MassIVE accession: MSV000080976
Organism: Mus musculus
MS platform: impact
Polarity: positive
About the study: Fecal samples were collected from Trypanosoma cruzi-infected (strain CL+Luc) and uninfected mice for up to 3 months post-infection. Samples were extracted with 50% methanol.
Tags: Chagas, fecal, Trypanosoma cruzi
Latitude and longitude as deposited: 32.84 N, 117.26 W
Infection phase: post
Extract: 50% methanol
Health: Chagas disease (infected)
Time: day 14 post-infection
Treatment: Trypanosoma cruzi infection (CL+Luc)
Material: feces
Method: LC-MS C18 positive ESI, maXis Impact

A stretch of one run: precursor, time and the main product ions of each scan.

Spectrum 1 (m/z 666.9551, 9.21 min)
mass: [87.0491,157.1281,203.1298,371.2457,417.2437,429.2854,646.4195,664.1101,664.4354,665.1111]
intensity: [100,24,39,18,21,15,19,31,48,19]

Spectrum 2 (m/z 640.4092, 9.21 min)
mass: [87.0497,617.3967,636.9333,640.4114]
intensity: [11,7,10,100]

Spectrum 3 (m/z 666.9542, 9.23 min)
mass: [87.0497,88.0526,117.0946,175.1363,200.1248,203.1314,233.1788,332.1043,336.0811,417.2492,533.3353,646.4236,646.9318,647.4355,664.1195,664.4346,664.7875]
intensity: [100,9,22,7,10,13,8,7,8,7,6,9,14,6,6,14,8]

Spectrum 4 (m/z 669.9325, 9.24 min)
mass: [87.0494,200.1283,341.1940,417.2504,646.4321,646.9302,647.4308,651.4335,669.9334]
intensity: [21,4,3,6,14,7,3,3,100]

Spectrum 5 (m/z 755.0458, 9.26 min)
mass: [117.0949,157.1066,175.1341,186.1272,233.1775,389.2602,669.4299,751.8243]
intensity: [100,27,99,57,63,30,30,41]

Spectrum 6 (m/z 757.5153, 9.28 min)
mass: [117.0947,175.1369,186.1262,233.1762,255.1576,313.1985,389.2485,447.2940,491.3061,621.4188,679.4604,757.5208]
intensity: [16,10,4,4,3,3,6,3,2,4,3,100]

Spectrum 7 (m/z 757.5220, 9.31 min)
mass: [81.0361,87.0492,99.0859,117.0952,157.1071,175.1361,186.1306,215.1479,233.1788,244.1673,313.2016,389.2542,447.2899,505.3353,563.3671,621.4120,757.5175]
intensity: [2,3,3,10,2,5,3,2,4,3,3,3,4,6,2,3,100]

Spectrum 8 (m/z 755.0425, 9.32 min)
mass: [99.0882,115.0778,117.0955,157.1059,175.1368,186.1290,233.1798,255.1608,291.2144,313.2002,389.2489,447.2966,448.2961,505.3416,506.3371,621.4208,679.4669,737.4866]
intensity: [23,34,100,17,65,22,31,20,19,22,19,38,17,19,18,22,18,23]

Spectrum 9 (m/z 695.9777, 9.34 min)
mass: [87.0493,88.0528,117.0951,200.1279,203.1310,233.1787,417.2492,444.7588,447.2935,554.8874,675.9438,679.4581,692.7708,693.1093]
intensity: [100,15,38,38,35,20,15,14,13,15,20,18,26,30]

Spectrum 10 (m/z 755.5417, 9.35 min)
mass: [115.0794,117.0966,157.1256,175.1387,186.1297,215.1481,233.1792,255.1638,331.2105,389.2565,447.2965,505.3311,545.3635,563.3786,621.4214,679.4627]
intensity: [47,100,35,54,32,44,83,31,34,52,66,33,30,43,38,29]

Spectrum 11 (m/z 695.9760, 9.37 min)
mass: [87.0498,115.0792,117.0963,145.0896,203.1323,233.1781,341.1957,417.2456,649.4091,675.4556,675.9481,692.7806,693.1207,693.4474,693.7781]
intensity: [100,7,14,11,19,9,7,10,8,16,13,22,19,13,11]

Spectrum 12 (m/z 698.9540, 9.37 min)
mass: [81.0354,87.0485,145.0910,175.1369,200.1241,203.1297,204.1357,262.1754,341.1974,417.2446,475.2833,515.3241,675.4553,675.9563,676.4593,695.9765,698.9549]
intensity: [2,20,3,3,2,5,2,2,3,3,2,2,9,5,3,2,100]

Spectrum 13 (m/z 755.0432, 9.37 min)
mass: [99.0848,117.0956,175.1360,233.1800,371.2506,389.2506,447.2985,505.3401,679.4637,737.4970]
intensity: [36,100,67,72,38,43,32,41,36,33]

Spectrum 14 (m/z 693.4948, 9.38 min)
mass: [87.0489,88.0516,117.0943,145.0902,175.1368,203.1284,233.1753,261.1721,417.2464,444.7658,582.7166,612.4135,675.4500,691.4570]
intensity: [100,8,11,15,9,12,8,9,11,7,8,9,9,24]

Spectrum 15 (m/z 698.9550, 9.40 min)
mass: [81.0364,87.0492,145.0896,203.1315,261.1726,341.1909,359.2094,417.2459,675.4593,675.9405,695.7281,695.9741,697.4465,698.9559]
intensity: [4,29,3,12,3,3,4,2,10,4,3,3,2,100]

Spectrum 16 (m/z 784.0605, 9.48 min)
mass: [87.0483,99.0854,115.0785,117.0952,118.1015,175.1343,186.1280,215.1509,233.1799,313.2028,389.2573,429.2818,447.2891,505.3373,563.3812,621.4174,679.4550,737.5114,780.8498,781.1863,781.5175,781.8478]
intensity: [41,25,37,100,20,48,31,16,28,20,29,19,37,27,30,19,20,19,71,45,66,27]

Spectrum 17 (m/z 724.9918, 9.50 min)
mass: [87.0495,115.0812,117.0949,157.1235,175.1376,184.8889,200.1288,203.1301,233.1760,255.1570,261.1716,417.2490,475.2913,504.3298,525.3491,591.3740,679.4598,704.4764,721.4945,721.7684]
intensity: [100,14,22,9,17,7,14,19,10,8,15,8,9,8,9,8,9,21,12,7]

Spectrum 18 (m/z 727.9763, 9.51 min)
mass: [87.0489,117.0963,175.1349,184.8905,200.1252,203.1310,233.1779,341.1830,409.2678,417.2475,475.2787,703.1284,704.4664,704.9768,707.4515,725.8080,727.9739]
intensity: [24,6,6,2,4,7,4,2,3,3,2,2,4,2,2,2,100]

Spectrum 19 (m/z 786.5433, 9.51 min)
mass: [87.0486,115.0808,117.0950,175.1371,186.1267,215.1465,313.1991,389.2536,447.2932,448.2941,505.3407,506.3446,545.3643,563.3780,564.3752,621.4183,679.4575,737.4993,766.5121,782.8488,783.1993,786.5406]
intensity: [2,3,15,8,4,3,3,4,5,2,3,2,2,4,3,2,3,2,2,2,3,100]

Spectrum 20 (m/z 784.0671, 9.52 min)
mass: [87.0498,108.0912,115.0802,117.0941,157.1068,175.1367,186.1253,215.1452,233.1751,291.2219,389.2488,447.2919,505.3337,563.3761,564.3799,621.4080,679.4511,737.4954,780.8472,781.1830,781.5114,781.8444]
intensity: [19,25,17,60,35,100,35,19,65,26,18,36,36,35,17,19,27,25,36,82,65,19]

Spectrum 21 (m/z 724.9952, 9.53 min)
mass: [87.0484,117.0940,145.0877,157.1253,175.1362,200.1259,203.1306,233.1748,261.1748,319.2145,417.2427,438.2934,525.3619,533.3307,591.3689,704.4658,704.9654,705.4717,721.4865,722.1427,722.4960,724.9895]
intensity: [100,25,9,14,7,11,33,11,16,9,11,10,7,9,7,20,8,6,10,10,6,7]

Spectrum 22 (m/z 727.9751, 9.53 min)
mass: [87.0490,99.0864,115.0799,117.0951,175.1358,200.1225,203.1308,255.1571,261.1716,417.2419,475.2823,533.3380,649.4165,704.4698,704.9717,707.4506,725.1495,727.9731]
intensity: [27,2,2,2,2,5,5,2,2,3,2,2,2,6,4,2,2,100]

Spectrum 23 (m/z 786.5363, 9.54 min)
mass: [117.0960,157.1077,175.1377,176.1403,186.1274,233.1783,291.2190,302.2124,331.2086,389.2477,447.2979,448.2984,505.3311,563.3741,621.4272,679.4681,782.8451,783.1844,783.5303,784.1954,784.5438,786.5384]
intensity: [3,3,5,4,5,6,2,2,3,6,7,3,6,4,4,5,3,9,3,3,3,100]

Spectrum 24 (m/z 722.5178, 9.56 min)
mass: [81.0374,87.0490,99.0867,115.0808,117.0972,157.1279,175.1344,203.1314,233.1820,261.1722,417.2611,438.2904,467.2690,475.2891,591.3774,704.4617,704.9591,719.4891,720.4913,720.9902]
intensity: [10,100,7,5,15,14,15,20,7,6,9,5,6,5,8,7,5,7,6,16]

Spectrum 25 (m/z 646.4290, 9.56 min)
mass: [99.0884,157.1265,623.4131,644.0977,644.4294,644.7690,646.4268]
intensity: [6,14,9,32,43,15,100]

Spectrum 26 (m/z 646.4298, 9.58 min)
mass: [99.0853,117.0957,133.0893,157.1255,353.2320,505.3445,563.3743,623.4308,623.9343,624.4283,644.1006,644.4310,644.7665,646.4285]
intensity: [7,5,5,11,4,4,4,4,5,4,38,40,17,100]

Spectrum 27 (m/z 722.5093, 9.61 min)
mass: [87.0502,99.0850,101.1014,117.0952,137.1131,157.1287,175.1381,203.1305,233.1823,380.2517,417.2529,438.2890,457.2774,467.3127,490.8173,505.3407,563.3688,588.7665,719.4831,720.9917]
intensity: [100,16,8,39,9,11,22,29,17,10,11,12,9,11,9,9,14,11,16,15]

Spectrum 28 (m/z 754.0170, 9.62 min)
mass: [87.0496,117.0969,157.1276,175.1400,203.1271,233.1763,261.1743,710.4704,711.9620,751.5012,751.8347,751.9346,752.1685,752.5089]
intensity: [100,63,20,25,39,29,15,15,16,86,90,14,53,53]

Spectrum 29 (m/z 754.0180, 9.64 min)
mass: [81.0360,87.0494,88.0515,117.0962,145.0874,157.1222,175.1352,200.1269,203.1307,229.1460,261.1765,319.2136,341.1911,417.2444,533.3289,649.4147,733.4914,750.7687,751.5015,751.8311,752.1708,752.5018]
intensity: [7,100,7,18,12,7,18,18,19,8,8,7,9,7,7,7,12,7,37,31,32,18]

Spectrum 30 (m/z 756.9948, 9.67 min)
mass: [81.0331,87.0490,88.0536,117.0949,145.0912,175.1327,200.1252,203.1306,261.1715,319.2195,359.2056,417.2400,475.2874,533.3277,649.4138,733.4937,734.0006,734.4923,737.1542,754.0131,754.5284,756.9949]
intensity: [3,28,2,3,2,2,4,9,2,3,3,2,3,2,3,6,4,2,2,2,2,100]

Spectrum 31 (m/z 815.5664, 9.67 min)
mass: [81.0349,115.0797,117.0952,157.1073,175.1372,176.1387,186.1283,215.1496,233.1754,291.2198,331.2127,389.2514,447.2954,448.2967,505.3295,563.3803,621.4200,622.4280,679.4735,737.5047,795.5535,815.5612]
intensity: [2,4,12,7,12,3,10,3,6,2,3,5,4,2,4,4,3,3,2,4,3,100]

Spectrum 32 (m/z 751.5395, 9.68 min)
mass: [81.0366,87.0490,99.0850,101.1016,117.0938,145.0907,157.1230,175.1369,177.1188,200.1253,203.1294,204.1320,233.1770,255.1607,261.1722,287.1926,341.1969,359.2040,399.2333,591.3708,733.4916,737.5002]
intensity: [8,100,12,8,20,17,11,18,8,17,26,16,11,13,26,9,11,9,14,11,11,9]

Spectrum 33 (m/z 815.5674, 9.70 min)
mass: [99.0843,117.0955,157.1077,175.1373,186.1270,215.1494,233.1781,255.1577,273.1874,313.1992,331.2115,389.2496,447.2915,505.3358,545.3654,563.3751,621.4165,679.4648,680.4604,737.4980,795.5468,815.5607]
intensity: [2,12,7,10,6,3,8,3,4,3,4,6,4,6,3,7,7,3,4,4,4,100]

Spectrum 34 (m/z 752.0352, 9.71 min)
mass: [81.0370,87.0486,89.0643,99.0858,117.0955,145.0866,157.1270,175.1374,200.1277,203.1308,233.1786,258.1716,261.1738,262.1743,399.2455,417.2462,475.2859,591.3669,707.4588,733.4993,734.5005,749.4848]
intensity: [15,100,12,15,30,12,13,21,26,38,14,11,23,13,10,13,10,11,21,12,11,10]

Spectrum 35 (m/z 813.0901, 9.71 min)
mass: [87.0490,99.0851,115.0804,117.0949,157.1073,157.1307,175.1375,176.1397,186.1295,215.1499,233.1755,273.1877,313.2024,389.2527,447.2946,487.3249,505.3362,563.3796,621.4050,679.4645,737.5038,809.8591]
intensity: [26,28,30,100,30,31,90,27,58,48,52,26,41,39,47,31,37,67,34,32,39,30]

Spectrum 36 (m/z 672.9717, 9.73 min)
mass: [87.0486,99.0847,115.0805,117.0957,157.1248,175.1361,233.1789,389.2502,429.2831,447.3042,563.3788,593.3836,603.4042,652.9523,669.4329,669.9280,670.4331,670.9365]
intensity: [19,19,22,36,64,29,30,16,25,16,17,24,21,19,95,100,49,25]

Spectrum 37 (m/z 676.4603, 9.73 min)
mass: [99.0851,115.0795,117.0970,157.1269,175.1367,184.8960,380.2422,429.2811,467.3095,505.3337,621.4127,623.4161,652.4481,673.4508,673.7037,673.9606,674.1212,674.2014,674.4571,676.4515]
intensity: [26,16,32,36,29,12,12,21,12,14,17,12,24,47,29,45,17,18,32,100]

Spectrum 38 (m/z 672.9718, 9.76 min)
mass: [87.0495,99.0852,117.0962,133.0904,157.1255,175.1360,206.1441,233.1746,352.8461,409.2705,438.3029,444.7732,447.2947,505.3359,519.3367,621.4152,652.4384,669.4305,669.9339,670.4356,670.9429,671.4553]
intensity: [23,49,52,19,82,50,21,20,22,18,21,19,51,19,17,30,19,100,71,53,26,21]

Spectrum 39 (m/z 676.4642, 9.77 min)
mass: [89.0643,99.0846,115.0833,117.0934,133.0914,157.1086,157.1248,175.1375,186.1261,233.1785,421.2384,447.2859,505.3328,525.3515,563.3719,652.4379,653.4011,673.1063,673.4401,673.7105,674.1288,674.2096]
intensity: [39,71,40,90,57,52,100,53,52,51,41,78,54,50,56,53,69,51,68,54,39,61]

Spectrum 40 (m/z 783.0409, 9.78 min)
mass: [81.0355,87.0494,117.0969,145.0899,157.1271,175.1373,197.1228,200.1257,203.1291,229.1446,233.1777,261.1703,341.1886,389.2548,533.3268,558.7952,649.4124,762.5115,763.0303,780.1741,780.5099,780.8490]
intensity: [7,100,25,10,8,13,9,15,27,8,9,7,7,7,7,7,7,11,8,7,10,12]

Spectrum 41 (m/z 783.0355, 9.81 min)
mass: [81.0342,87.0487,99.0860,117.0964,145.0907,175.1380,200.1234,203.1312,204.1330,233.1804,261.1720,319.2131,341.1935,359.2047,417.2483,475.2856,649.4185,763.0098,779.5337,780.1902,780.5124,780.8735]
intensity: [6,100,8,18,10,15,15,22,6,10,6,8,9,7,8,7,6,8,6,7,9,7]

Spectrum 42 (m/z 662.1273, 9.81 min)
mass: [87.0506,117.0970,151.0898,233.1754,252.8805,284.8118,389.2522,432.2703,447.2997,493.2950,505.3357,563.3806]
intensity: [61,58,36,34,35,44,100,47,65,36,80,57]

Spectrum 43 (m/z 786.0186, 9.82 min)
mass: [87.0493,117.0957,145.0890,157.1245,175.1345,200.1243,203.1313,261.1737,341.1917,359.2041,417.2500,475.2790,533.3168,707.4507,763.0182,782.8500,783.0298,783.1853,783.5279,783.8606,784.2027,786.0163]
intensity: [17,3,2,2,2,8,9,4,3,3,3,2,2,2,3,3,4,4,5,3,2,100]

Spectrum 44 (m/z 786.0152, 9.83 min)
mass: [87.0496,117.0959,175.1369,200.1237,203.1304,233.1783,261.1732,319.2108,359.2035,417.2491,649.4136,707.4565,762.5230,763.0043,782.8474,783.0278,783.1904,783.5372,783.8617,784.2034,784.5129,786.0182]
intensity: [26,2,2,6,10,3,4,3,2,4,2,2,2,3,6,2,6,6,5,3,2,100]

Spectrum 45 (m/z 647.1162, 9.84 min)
mass: [89.0662,115.0791,117.0962,157.1252,313.2037,359.2137,438.2811,447.2942,468.2935,484.7389,505.3311,526.3419,563.3856,565.3702,584.3948,621.4052,644.0919]
intensity: [49,61,100,89,57,38,47,75,41,52,43,45,43,44,45,40,79]

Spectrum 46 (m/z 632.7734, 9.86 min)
mass: [117.0952,157.1239,226.9546,389.2492,405.2431,429.2865,447.2899,505.3239,520.7628,563.3718,564.3853,621.4147,630.0805]
intensity: [67,47,89,51,40,73,100,80,54,55,36,63,42]

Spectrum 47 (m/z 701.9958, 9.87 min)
mass: [87.0499,99.0857,115.0795,117.0944,157.1268,175.1338,215.1700,226.9531,233.1769,355.0723,396.0869,431.2840,678.1124,681.4727,681.9705,698.4627,698.8105,698.9558,699.1386,699.2363,699.4717,699.9698]
intensity: [16,20,21,30,59,20,15,34,14,16,13,14,15,13,14,80,25,100,18,35,71,26]

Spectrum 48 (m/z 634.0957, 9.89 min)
mass: [87.0481,90.9809,117.0938,158.9686,175.1366,191.1310,226.9573,244.1752,389.2549,417.2716,433.2779,438.7867,446.7994,447.2971,505.3329,545.3612,563.3761,621.4182,631.4047,632.1583,632.4080,634.0937]
intensity: [9,6,7,7,10,5,11,5,10,6,7,5,5,14,11,5,8,8,16,6,10,100]

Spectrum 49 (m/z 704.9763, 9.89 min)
mass: [87.0500,99.0837,117.0925,157.1269,215.1650,226.9521,273.2105,355.0660,371.2471,389.2577,438.2871,444.7740,447.2921,505.3339,525.3533,526.3420,681.9691,682.8008,683.1388,702.1196,702.7316,704.9712]
intensity: [10,6,10,40,5,8,5,6,5,5,7,5,6,9,5,5,6,5,6,6,6,100]

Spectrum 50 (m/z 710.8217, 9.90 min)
mass: [81.0366,99.0864,117.0956,133.0865,157.1264,175.1368,331.2176,361.2263,410.2599,438.2944,461.2971,467.3112,496.3296,505.3309,506.3435,612.4147,621.4084,670.4554,679.4562,697.4620,707.4617,707.8000]
intensity: [36,51,44,33,89,100,32,29,29,64,34,32,35,49,43,33,65,37,33,33,73,71]

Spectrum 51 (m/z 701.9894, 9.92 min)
mass: [99.0856,117.0950,157.1264,175.1381,226.9531,233.1786,438.7832,496.3214,588.7554,678.4451,683.1279,698.1337,698.4589,698.8011,698.9637,699.1339,699.2369,699.4546,699.7319,699.7852,699.9646,700.4542]
intensity: [28,13,57,16,16,13,12,15,10,10,14,24,100,40,59,11,25,62,25,10,20,16]

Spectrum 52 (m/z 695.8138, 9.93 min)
mass: [87.0494,99.0844,115.0794,117.0960,157.1271,175.1369,177.1170,233.1750,291.2160,380.2420,417.2648,431.2840,438.2862,447.2963,496.3268,505.3380,563.3781,621.4176,692.4696,692.7993,693.1273,693.4521]
intensity: [71,78,42,87,71,95,45,45,38,43,48,50,60,77,46,70,39,58,51,100,79,52]

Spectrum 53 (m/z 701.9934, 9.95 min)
mass: [99.0858,115.0793,117.0996,157.1261,158.9702,175.1386,226.9566,504.3308,505.3345,547.3666,682.7908,683.1279,683.4659,698.1342,698.4620,698.7986,698.9583,699.2209,699.4601,699.7859,699.9676,700.4711]
intensity: [12,12,18,42,15,15,19,14,9,10,13,19,10,16,75,23,100,13,65,10,14,12]

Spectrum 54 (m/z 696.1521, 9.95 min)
mass: [87.0508,117.0940,157.1058,157.1252,175.1346,186.1288,226.9539,233.1823,389.2510,409.2695,447.2953,467.3091,505.3412,525.3639,541.8391,549.3626,554.3735,563.3876,583.9016,621.4241,679.4559,692.4553]
intensity: [52,83,43,100,93,39,53,46,40,40,75,45,54,40,37,46,52,41,39,44,41,37]

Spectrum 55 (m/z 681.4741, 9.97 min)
mass: [117.0965,133.0907,151.0892,157.1103,175.1377,233.1785,371.2468,377.2151,389.2596,438.7937,447.2967,496.3333,505.3357,520.7822,525.3456,525.8541,563.3719,641.9427,678.1030,678.4144,679.4578,681.4762]
intensity: [54,26,44,30,28,30,23,24,24,28,39,25,45,24,24,24,44,25,42,48,100,30]

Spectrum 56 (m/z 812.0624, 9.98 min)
mass: [87.0489,99.0856,115.0820,117.0947,145.0889,175.1369,200.1232,203.1313,204.1352,229.1491,233.1803,261.1712,319.2136,341.1968,359.1995,533.3290,765.5198]
intensity: [100,14,9,25,13,13,15,46,9,24,10,13,10,10,9,9,7]

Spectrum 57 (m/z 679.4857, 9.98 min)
mass: [87.0499,117.0949,133.0918,175.1353,177.1158,233.1817,389.2499,438.2863,438.7881,468.3025,491.3208,493.2974,505.3358,551.3372,563.3817,621.4197,667.4262,675.9636,676.4614,677.4084,677.4526,677.7806]
intensity: [11,30,12,27,15,15,16,23,15,14,14,11,22,16,15,17,17,17,26,100,70,42]

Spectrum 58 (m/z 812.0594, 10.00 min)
mass: [81.0362,87.0492,115.0803,117.0931,175.1358,200.1253,203.1310,258.1667,261.1752,319.2139,359.2023,417.2424,591.3726,761.5086,792.5457,810.2000,812.0544]
intensity: [9,100,7,9,14,27,30,8,9,7,6,6,8,7,8,11,9]

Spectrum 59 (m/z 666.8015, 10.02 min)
mass: [87.0485,99.0853,108.0909,115.0806,117.0958,175.1357,226.9556,233.1774,331.2141,381.2340,389.2490,391.2337,410.2633,438.2809,447.2849,505.3337,507.3212,555.3656,563.3785,621.4173,623.4034,663.4557]
intensity: [77,40,37,37,100,99,40,41,40,35,57,35,46,46,51,43,43,55,46,78,37,45]

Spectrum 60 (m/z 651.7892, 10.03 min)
mass: [117.0952,226.9561,351.2256,371.2483,389.2506,409.2727,438.2924,446.2882,447.2983,460.3039,475.3207,505.3369,506.3358,521.3243,563.3679,621.4128,638.4117,641.4404,648.4332,649.0897,649.4321]
intensity: [72,63,45,47,62,100,51,39,83,37,48,63,43,44,44,53,37,44,63,38,59]

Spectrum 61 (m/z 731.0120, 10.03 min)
mass: [87.0491,99.0864,115.0794,117.0938,133.0902,157.1254,175.1357,215.1669,216.1734,226.9538,233.1786,255.1591,313.2011,468.2999,505.3169,710.9815,727.4733,727.9835,728.2349,728.4823,728.7524,728.9808]
intensity: [25,25,21,54,17,100,29,34,15,18,26,19,17,17,16,22,99,80,22,68,21,39]

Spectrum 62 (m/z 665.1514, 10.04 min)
mass: [87.0500,99.0863,117.0959,157.1273,175.1364,226.9522,233.1780,380.2481,389.2514,391.2417,410.2573,439.2825,447.2854,527.8482,621.4217,662.4523,662.7042,662.7700,662.9565,663.1115,663.2130,663.4467]
intensity: [53,33,38,42,30,50,29,28,45,25,25,29,38,27,36,60,100,82,58,60,32,49]

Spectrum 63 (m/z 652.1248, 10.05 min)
mass: [117.0955,133.0905,175.1366,380.2556,389.2516,405.2452,417.2725,446.2931,447.2952,448.2949,463.2889,475.3018,504.3201,505.3441,506.3322,554.3823,563.3694,564.3751,612.4157,621.4188,637.4073,649.4240]
intensity: [92,51,75,43,100,54,56,47,73,68,47,78,59,54,45,42,98,63,40,54,40,68]
